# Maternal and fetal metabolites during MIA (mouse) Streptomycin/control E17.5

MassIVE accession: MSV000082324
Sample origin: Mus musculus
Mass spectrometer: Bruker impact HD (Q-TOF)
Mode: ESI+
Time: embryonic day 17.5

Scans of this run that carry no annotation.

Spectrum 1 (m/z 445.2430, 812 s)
m/z	80.9398	82.9428	117.0529	158.9668	162.1306	162.9996	183.0543	216.9194	226.9564	234.9219	278.0626	383.8003	399.2391	400.2423	404.8973	443.2670	443.3345	445.2394
height	478	867	418	448	418	538	388	748	822	478	388	374	493	553	374	777	1360	9999

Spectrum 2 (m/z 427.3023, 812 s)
m/z	86.9823	90.9762	138.9068	144.9863	180.8746	184.8916	190.9059	200.8594	226.9540	252.8686	258.8832	260.9521	289.0951	310.3055	366.7928	383.1106	386.9868	427.3034
height	399	549	383	416	366	399	1081	433	449	433	516	466	399	416	433	649	416	9999

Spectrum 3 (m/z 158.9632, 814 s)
m/z	90.9766	149.9626	158.9642
height	9999	485	1223

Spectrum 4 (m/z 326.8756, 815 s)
m/z	87.0431	90.9757	158.9625	176.9653	184.8876	184.9780	189.0167	208.9006	212.8649	235.9088	245.8748	251.1361	252.9695	261.8942	263.8925	281.9718	283.1486	325.1457
height	1326	9999	8134	1687	2169	1445	1687	1988	1385	1506	1265	1385	1385	2710	1867	1265	2890	1806

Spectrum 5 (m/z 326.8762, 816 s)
m/z	87.0448	90.9757	158.9633	174.8555	190.8970	212.8731	233.9048	251.9080	256.7982	256.9098	257.1352	261.8943	263.9506	283.1608	284.8152	284.9156	286.9084	286.9644
height	850	3205	9999	850	888	926	888	926	965	926	888	2817	888	1042	926	926	1776	1042

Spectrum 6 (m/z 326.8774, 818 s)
m/z	90.9760	158.9220	158.9643	189.0301	190.9380	198.8600	220.8792	223.2281	230.8848	259.0553	261.8932	262.8916	283.1494	284.2957	284.9092	286.9970	302.9149	325.3278
height	4455	1140	9999	1658	1814	1140	1295	1140	1191	1140	2746	1243	1554	2641	1348	1606	1399	2539

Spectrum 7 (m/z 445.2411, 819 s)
m/z	80.9472	149.0200	158.9631	160.0370	182.9020	184.9791	188.1557	216.9235	218.9168	262.9500	306.1767	346.9870	366.9725	378.9935	399.2460	400.2338	401.0132	445.2405
height	1618	431	756	558	612	449	467	648	828	503	485	701	431	558	431	503	467	9999

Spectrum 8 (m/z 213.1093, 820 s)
m/z	83.0855	130.0854	172.0710	172.9772	213.1093
height	904	833	928	500	9999

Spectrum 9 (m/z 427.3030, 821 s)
m/z	90.9756	140.9085	145.8950	163.0050	196.8669	199.0904	226.9548	258.8819	260.9543	262.0664	288.0061	288.8488	380.2965	384.3534	425.1317	425.2055	425.2831	427.3001
height	3620	593	900	695	470	593	798	532	532	532	634	634	511	839	675	675	593	9999

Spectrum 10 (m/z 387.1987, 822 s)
m/z	80.9466	82.9372	90.9753	118.9731	135.0032	185.0592	190.8990	218.8967	218.9235	240.2283	253.8636	272.9585	325.9917	341.2096	342.7688	348.9265	385.2581	387.1985
height	2168	629	933	559	559	559	536	676	583	792	769	559	816	746	606	629	5522	9999

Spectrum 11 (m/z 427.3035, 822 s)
m/z	80.9440	83.0810	90.9743	158.9616	162.0489	167.9204	222.9725	226.9471	230.9815	258.8232	298.8675	300.9894	302.9832	311.2206	332.8698	360.9942	386.9836	427.3031
height	393	500	2357	821	554	589	375	1214	411	607	482	357	428	411	411	464	482	9999

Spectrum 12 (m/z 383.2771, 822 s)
m/z	80.9492	101.0716	122.9367	176.9974	186.9954	191.0015	216.8656	216.9204	237.0118	255.0977	286.2139	324.9892	338.3406	341.1913	381.1546	381.2461	381.3083	383.2763
height	3913	839	683	962	807	404	962	3322	652	1025	528	714	652	1211	466	1335	683	9999

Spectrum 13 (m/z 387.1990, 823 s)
m/z	80.9485	82.9441	112.0513	132.9888	134.0470	136.0033	148.9372	162.9793	185.0927	191.8879	216.9219	218.9144	238.2657	269.8645	334.2941	341.1920	385.2572	387.1986
height	1010	328	379	454	543	341	404	328	353	417	1616	454	392	341	316	328	3686	9999

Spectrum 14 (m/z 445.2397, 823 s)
m/z	132.9935	143.0117	184.9761	216.9211	218.9203	260.9446	272.9827	281.1372	312.0366	327.8478	342.2053	354.2339	399.2388	404.9724	406.1249	443.2943	443.3751	445.2361
height	575	550	525	2099	1125	700	650	550	650	900	875	550	2475	600	575	1424	625	9999

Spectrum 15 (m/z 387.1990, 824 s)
m/z	80.9459	90.9761	162.9864	184.8922	185.9673	202.0091	216.9224	218.9283	262.9349	283.1529	293.9608	331.0617	343.2641	368.3866	381.0825	385.1864	385.2523	387.2018
height	700	389	389	1011	544	451	793	1400	420	591	342	513	327	451	622	544	3064	9999

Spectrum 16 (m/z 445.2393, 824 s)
m/z	80.9505	82.9435	106.9457	107.9630	135.0021	140.9013	206.8927	208.8918	216.9255	242.8463	274.8916	280.8117	311.0056	320.8864	387.1954	399.2439	443.3282	445.2373
height	562	517	607	719	517	562	922	854	966	1146	944	607	517	517	517	1258	2832	9999

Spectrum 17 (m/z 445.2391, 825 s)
m/z	80.9498	184.8784	190.9057	206.8900	216.9195	226.9448	240.9027	242.2827	242.9226	316.8726	324.8977	341.1952	399.2358	400.2611	442.8351	442.9720	443.2540	445.2393
height	663	392	632	693	2198	949	437	542	542	406	392	422	768	392	527	542	497	9999

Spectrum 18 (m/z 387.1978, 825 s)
m/z	80.9451	82.9456	123.0568	132.9865	135.0059	184.8915	208.9071	216.9249	217.0868	263.0517	264.8552	315.0558	340.9680	346.9125	385.1512	385.2624	385.2968	387.1967
height	941	720	590	424	443	480	554	1070	830	812	498	572	480	443	590	2951	682	9999

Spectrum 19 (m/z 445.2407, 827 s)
m/z	90.9796	132.9851	188.0311	216.9185	218.9265	226.9543	227.9557	328.9668	368.9897	376.0064	398.7917	399.2402	400.2318	429.9996	443.1829	443.2913	443.3501	445.2399
height	522	870	716	2573	677	600	522	580	774	638	522	928	1257	542	484	774	1373	9999

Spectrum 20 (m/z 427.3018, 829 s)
m/z	80.9472	90.9749	118.9711	123.0396	138.9705	158.9655	222.0539	226.9508	239.1222	258.8685	260.8576	261.8905	300.8441	313.1473	345.1398	380.7560	425.2138	427.3016
height	1595	778	545	525	603	584	914	1673	564	642	564	545	564	467	486	622	545	9999

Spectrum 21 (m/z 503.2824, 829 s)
m/z	158.9634	184.8867	216.9189	230.9748	290.8259	296.8731	310.9164	312.8278	357.1936	368.9363	411.2719	457.2778	465.0229	472.2532	500.3874	501.3229	501.3594	503.2832
height	310	323	1218	310	472	348	323	460	323	360	398	1379	472	335	323	907	633	9999

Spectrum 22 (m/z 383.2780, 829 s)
m/z	90.9777	101.0732	105.8542	132.9857	165.0558	171.0128	180.0423	209.1949	215.9853	216.9232	218.9212	318.9525	335.1656	339.3461	366.3468	369.7651	380.9522	383.2765
height	649	810	676	810	676	594	838	568	622	1351	702	810	540	594	810	810	1162	9999

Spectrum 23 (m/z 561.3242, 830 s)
m/z	140.0451	218.9187	226.9507	294.9467	336.9906	387.2371	392.8029	398.6541	412.9670	457.2711	458.2847	507.3398	515.3171	530.9490	559.3807	559.5185	559.7301	561.3221
height	453	442	779	395	581	337	395	593	419	558	430	395	407	477	6035	9999	442	5908

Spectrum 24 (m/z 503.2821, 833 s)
m/z	82.9450	198.8604	206.8966	214.9914	216.9238	232.9359	288.8265	294.9455	345.0720	368.8777	389.8515	432.9591	457.1289	457.2765	460.8847	462.4689	501.4612	503.2785
height	601	1155	1063	623	693	739	623	924	601	646	716	1155	785	901	1016	669	739	9999

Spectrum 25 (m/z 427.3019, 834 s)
m/z	90.9765	135.1227	171.1741	190.9706	211.0068	223.1703	226.9566	258.8888	266.1648	288.9397	310.8405	359.8671	359.9747	380.3056	385.2374	425.2023	425.2970	427.3019
height	3535	530	757	480	732	480	2298	833	530	581	1086	480	606	480	959	833	480	9999

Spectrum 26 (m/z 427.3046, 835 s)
m/z	90.9733	107.9663	115.0372	115.9679	161.1315	162.9965	173.0251	190.8990	190.9715	190.9821	210.9320	226.9461	243.9393	258.8961	260.9491	264.9619	361.1528	427.3014
height	696	557	497	576	497	855	576	537	497	616	437	855	477	576	477	596	557	9999

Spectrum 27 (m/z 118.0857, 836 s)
m/z	116.9713	117.0665	117.8522	117.9781	118.0575	118.0855
height	1897	690	828	724	517	9999

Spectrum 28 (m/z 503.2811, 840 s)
m/z	80.9450	109.9509	128.9548	206.8931	216.9268	252.8751	257.1851	270.2722	274.8666	334.9953	336.0658	380.9181	400.2390	456.0911	457.2820	501.2935	501.3275	503.2808
height	341	436	422	313	1240	627	381	327	300	300	409	463	341	409	1117	395	1063	9999

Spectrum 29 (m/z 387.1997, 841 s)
m/z	80.9478	80.9672	115.9652	135.0073	159.0828	204.9682	216.9229	218.9196	260.9420	265.9476	293.1971	307.0063	316.9315	341.1845	349.6970	385.2508	385.2846	387.1947
height	1573	470	434	488	470	543	1483	470	561	434	579	543	434	940	543	3454	2785	9999

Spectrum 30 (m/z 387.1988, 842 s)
m/z	80.9443	82.9447	148.9756	216.9233	218.9173	252.8775	255.0553	272.9827	283.1478	285.1497	306.1830	339.3367	341.1934	346.9606	352.9560	385.1642	385.2548	387.1992
height	412	980	498	1306	1083	567	395	567	532	378	378	395	1855	601	430	1014	4382	9999

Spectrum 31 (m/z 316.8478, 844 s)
m/z	80.9475	82.9436	107.9675	115.0094	123.1131	132.9836	135.0018	148.9332	190.9038	208.9156	219.0107	247.9161	248.9232	251.0136	275.8994	276.2438	296.9672	315.2176
height	9999	1788	1057	1219	1382	1016	894	2357	1057	1016	1178	1057	813	854	894	1057	975	1748

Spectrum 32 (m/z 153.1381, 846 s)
m/z	125.0814	133.9270	153.1371
height	532	718	9999

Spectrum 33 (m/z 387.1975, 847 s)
m/z	80.9462	90.9742	135.0030	173.0766	191.0231	216.9231	217.9224	218.9156	218.9874	252.9287	274.1428	294.9402	329.1725	341.1944	342.2011	385.2141	385.2547	387.2000
height	566	550	780	382	504	1315	352	1269	413	367	428	352	382	627	566	703	5229	9999

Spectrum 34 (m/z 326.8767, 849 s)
m/z	84.0916	90.9765	108.9849	120.9847	140.0462	140.9093	158.9636	190.9131	243.8838	252.9212	254.8923	255.9414	258.9025	260.9503	279.9035	281.9035	283.1505	284.8154
height	1555	9999	1333	1888	1444	1055	3667	2444	1444	1833	1278	1666	1222	1389	2888	1166	1222	1500

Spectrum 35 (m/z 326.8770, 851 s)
m/z	80.9467	90.9769	98.1007	135.0004	158.9645	159.9678	210.8820	215.8966	218.9179	227.0278	238.9231	240.8571	258.8836	261.8961	263.9252	279.0838	286.9065	325.0192
height	3947	9999	901	1846	9911	987	944	773	1073	944	1030	858	773	1202	1030	1288	2060	1202

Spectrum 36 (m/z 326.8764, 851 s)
m/z	80.9418	90.9763	108.9854	134.9979	137.0895	144.9882	146.9925	158.9429	158.9641	184.9810	190.9704	215.8915	238.8797	261.8929	282.2752	283.1583	285.3024	325.1256
height	886	9999	958	745	745	851	1241	745	5283	815	993	922	1028	2837	886	886	851	780

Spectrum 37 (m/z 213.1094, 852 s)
m/z	82.9445	130.0878	170.0959	170.1913	177.0900	195.1205	213.1125
height	817	662	1245	467	1167	856	9999

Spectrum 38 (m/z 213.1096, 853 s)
m/z	130.0846	153.1606	158.0889	170.1895	213.1126
height	4443	2221	1111	972	9999

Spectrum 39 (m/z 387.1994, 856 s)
m/z	80.9487	82.9446	132.9894	216.9206	219.0634	221.0666	223.0655	256.9533	273.0288	283.1504	302.9189	304.9866	313.1306	323.9855	341.1920	385.2131	385.2560	387.2013
height	1766	334	334	409	353	446	483	372	539	334	334	334	428	297	1357	669	4218	9999

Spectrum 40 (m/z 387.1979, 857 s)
m/z	80.9474	82.9426	90.9772	184.8900	188.8945	216.9236	218.0913	218.9171	291.1373	304.9092	317.9716	339.3474	341.1867	342.1984	343.7769	385.1853	385.2695	387.1975
height	1149	302	373	632	359	1048	359	517	603	359	373	402	646	330	503	489	3650	9999

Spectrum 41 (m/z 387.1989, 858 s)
m/z	90.9790	135.0039	148.9356	156.9486	184.8886	187.0721	216.8309	216.9205	218.9208	236.9088	278.1948	283.1480	319.9857	341.1909	342.1829	385.2529	385.2914	387.1961
height	481	419	403	372	419	434	388	1178	1612	449	481	527	496	915	449	3877	1023	9999

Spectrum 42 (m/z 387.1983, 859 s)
m/z	80.9491	90.9787	118.9737	132.9804	135.0015	158.9601	216.9239	218.9198	220.9423	241.1042	258.9633	283.1536	304.9854	318.9983	327.1355	341.1912	385.2621	387.1968
height	704	396	410	425	543	410	1422	660	499	366	484	835	499	366	469	1070	4179	9999

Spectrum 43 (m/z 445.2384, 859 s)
m/z	80.9482	90.9748	98.9239	139.0005	158.9640	208.8757	216.9243	242.2703	260.8894	284.7993	313.1409	319.2185	399.2305	403.2054	432.3036	443.2640	443.3159	445.2435
height	539	438	506	421	607	674	691	421	590	455	506	506	961	557	489	826	1383	9999

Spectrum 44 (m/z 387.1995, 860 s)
m/z	80.9460	82.9465	135.0058	137.0063	140.9782	155.0315	158.9683	216.9282	222.9835	258.9635	317.1693	341.1930	344.9969	372.3587	384.9932	385.0667	385.2422	387.1971
height	959	917	640	704	597	533	554	1940	554	640	554	1556	640	682	554	640	2666	9999

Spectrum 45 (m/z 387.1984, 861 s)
m/z	80.9473	117.9616	150.9349	158.9645	216.9235	218.9184	220.9528	252.8849	256.9467	260.9475	261.1187	316.9997	327.1033	341.1931	385.1625	385.2552	385.3386	387.1975
height	1670	465	546	514	2472	979	401	337	353	578	514	369	369	482	401	4140	401	9999

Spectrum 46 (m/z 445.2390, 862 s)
m/z	80.9462	82.9430	124.0494	135.0021	149.0499	158.9675	206.8927	216.9221	218.8983	226.9553	294.9386	330.8916	353.2412	369.1697	399.1639	443.2815	443.3337	445.2409
height	1438	1266	644	1008	536	1030	1180	2231	493	987	665	472	493	536	601	601	1545	9999

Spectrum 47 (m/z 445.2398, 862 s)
m/z	132.9869	184.8887	206.8931	206.9057	208.8899	216.9230	218.9193	242.9211	285.1192	359.2062	374.2344	377.0411	378.9145	399.2263	400.2368	443.2977	443.3325	445.2401
height	519	453	386	453	464	519	331	419	375	342	364	364	331	695	342	1048	1390	9999

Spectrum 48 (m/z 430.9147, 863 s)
m/z	90.9755	158.9618	182.8929	219.1741	226.9108	226.9510	227.9576	255.1375	260.9185	294.9319	302.9841	361.0022	387.0440	415.2568	428.3062	429.0406	429.1821	429.2859
height	1557	1160	797	797	978	9999	1485	761	1014	1666	1087	906	797	978	2971	1340	978	8476

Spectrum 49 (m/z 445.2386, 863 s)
m/z	80.9460	188.9040	206.8930	216.9194	218.9253	226.9509	249.1242	260.8927	277.0746	308.8810	320.9822	341.1990	379.1885	385.4138	399.2327	400.9881	443.3051	445.2432
height	1106	405	654	545	1106	1044	452	405	389	685	420	514	405	389	732	405	1293	9999

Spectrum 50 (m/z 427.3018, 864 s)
m/z	80.9353	82.9437	90.9738	117.9592	158.9600	177.0408	190.8987	217.0679	226.9537	228.9189	258.9324	274.8870	357.1295	360.7126	362.9344	425.2949	425.3851	427.3037
height	475	584	876	402	748	584	876	438	1770	493	456	456	511	657	438	547	475	9999

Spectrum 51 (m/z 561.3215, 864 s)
m/z	82.9450	158.9541	200.1194	217.0865	275.9950	281.2939	282.2764	286.9520	310.3135	326.8829	327.3362	422.9124	479.8006	494.9512	515.3242	559.3785	559.5173	561.3252
height	444	444	475	551	459	965	567	459	1409	505	444	582	459	459	567	8114	8803	9999

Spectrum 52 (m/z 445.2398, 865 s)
m/z	80.9484	90.9744	140.9691	206.8993	208.8872	216.9174	226.9524	252.9800	277.0860	329.0838	376.0653	376.9054	378.2905	399.2353	401.2464	443.2249	443.3083	445.2388
height	1350	450	334	334	290	711	348	363	493	392	450	334	348	653	290	392	624	9999

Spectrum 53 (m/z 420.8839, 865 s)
m/z	90.9743	101.0908	134.0185	135.0075	146.9115	192.9149	195.1233	205.1071	216.9191	226.9508	230.9664	284.9073	296.9110	296.9712	340.3166	352.8242	353.1881	419.2601
height	5834	1291	1291	1578	1196	1435	2392	1244	9999	8803	1483	1770	1483	1244	1435	1339	1388	2345

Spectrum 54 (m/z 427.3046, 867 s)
m/z	80.9455	82.9473	90.9787	158.9682	184.8912	189.0009	190.9106	226.8897	226.9498	242.8529	255.0028	256.8253	288.9510	298.9850	332.8363	423.7834	425.2951	427.3018
height	967	1193	1378	576	864	555	638	576	1173	617	803	864	617	761	659	638	617	9999

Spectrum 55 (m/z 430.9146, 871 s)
m/z	90.9763	115.9687	138.9094	156.1399	158.9668	176.9321	216.9326	226.9510	263.8701	266.9075	294.9343	303.0402	335.3667	338.3376	362.9248	413.3396	428.1761	429.2845
height	1899	1033	1033	867	1367	767	1000	9999	867	933	867	700	900	967	1367	833	767	8832

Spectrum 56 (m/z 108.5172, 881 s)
m/z	87.0037	95.0113	96.0083	97.0093	98.0134	98.9392	100.0153	106.0157
height	8368	1999	2444	8295	9999	1482	1333	3925

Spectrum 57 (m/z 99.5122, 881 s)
m/z	74.9360	84.0007	87.0048	88.0040	88.0484	88.0893	89.0011	92.9489	96.0092	97.0092	97.0526	98.0062
height	251	211	555	2458	211	231	535	185	330	9999	152	1308

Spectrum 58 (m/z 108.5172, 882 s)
m/z	77.9985	86.0062	87.0041	88.0059	88.0238	96.0091	96.9182	97.0076	97.9484	98.0129	98.0787	100.0141	105.0004	105.0141	105.9975	106.0136	106.8750	107.0157
height	879	1186	6616	945	835	3889	527	2373	373	9999	461	549	527	1780	417	791	417	1208

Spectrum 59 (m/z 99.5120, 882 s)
m/z	74.9369	87.0027	88.0038	89.0005	96.0083	97.0092	98.0084
height	486	959	2054	911	850	9999	1747

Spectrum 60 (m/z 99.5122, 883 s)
m/z	74.9405	77.9958	82.9913	87.0040	88.0047	88.0238	89.0016	96.0094	97.0090	98.0074
height	265	174	160	2472	1946	448	471	3066	9999	2092

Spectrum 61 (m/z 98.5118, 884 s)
m/z	77.9971	82.9940	86.0045	87.0037	88.0043	90.0047	90.9459	91.9960	96.0093	96.0634	97.0087
height	533	282	324	9999	1650	324	731	491	7114	240	3396

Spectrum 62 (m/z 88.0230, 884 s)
m/z	77.9991	86.0078
height	9999	9347

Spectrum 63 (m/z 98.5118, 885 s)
m/z	77.9975	86.0036	87.0040	88.0051	88.0225	90.9483	95.0117	96.0088	97.0089
height	334	860	9999	873	898	449	2080	9408	4287

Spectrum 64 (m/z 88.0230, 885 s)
m/z	77.9974	86.0068
height	3472	9999

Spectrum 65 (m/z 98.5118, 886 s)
m/z	77.9992	82.9900	84.9953	86.0039	87.0042	88.0047	88.0253	90.9458	95.0105	95.1031	95.9883	96.0091	97.0097
height	293	231	320	453	9999	773	196	658	400	320	364	9491	1449

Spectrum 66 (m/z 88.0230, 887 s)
m/z	74.9342	77.9996	86.0055
height	705	7311	9999

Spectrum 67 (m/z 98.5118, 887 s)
m/z	77.9988	82.9934	86.0067	87.0037	88.0034	88.0214	90.0054	90.9484	94.0141	95.0114	96.0089	96.9823	97.0089
height	818	200	1362	9999	388	285	376	769	236	563	8730	194	563

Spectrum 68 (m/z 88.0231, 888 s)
m/z	77.9969	82.9986	86.0067	86.0828
height	2633	851	9999	559

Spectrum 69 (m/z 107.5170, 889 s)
m/z	84.0153	86.0053	87.0075	89.0124	95.0101	96.0081	96.9393	97.0060	97.9453	98.0137	99.9509	104.0175	104.0360	105.0152
height	2134	9730	3798	1866	9999	5268	1267	2333	2666	1800	1800	1866	1733	1267

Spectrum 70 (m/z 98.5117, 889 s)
m/z	77.9989	82.9961	86.0047	87.0038	88.0039	89.0084	90.9473	95.0105	96.0093	97.0100
height	671	125	656	9999	407	143	444	829	9828	348

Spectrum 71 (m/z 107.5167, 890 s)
m/z	77.9985	86.0064	87.0022	89.9665	90.9457	94.9876	95.0106	96.0113	98.0164	98.0535	100.1252	104.0147
height	1333	8295	1777	963	1185	815	9999	1926	2407	1000	666	1371

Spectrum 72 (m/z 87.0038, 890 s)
m/z	74.9979	84.0147	87.0060
height	1569	3138	9999

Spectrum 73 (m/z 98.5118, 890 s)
m/z	77.0028	77.9993	86.0068	87.0039	88.0054	88.0245	89.0651	90.0084	90.9482	95.0114	95.9784	96.0090	96.1113	97.0091
height	138	645	354	9999	119	116	122	316	868	382	188	9857	135	417

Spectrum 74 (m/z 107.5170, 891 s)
m/z	86.0061	86.9191	87.0034	88.9507	89.9358	95.0105	96.0128	99.0307	99.9471
height	9999	1433	3047	1827	538	6557	1720	681	1183
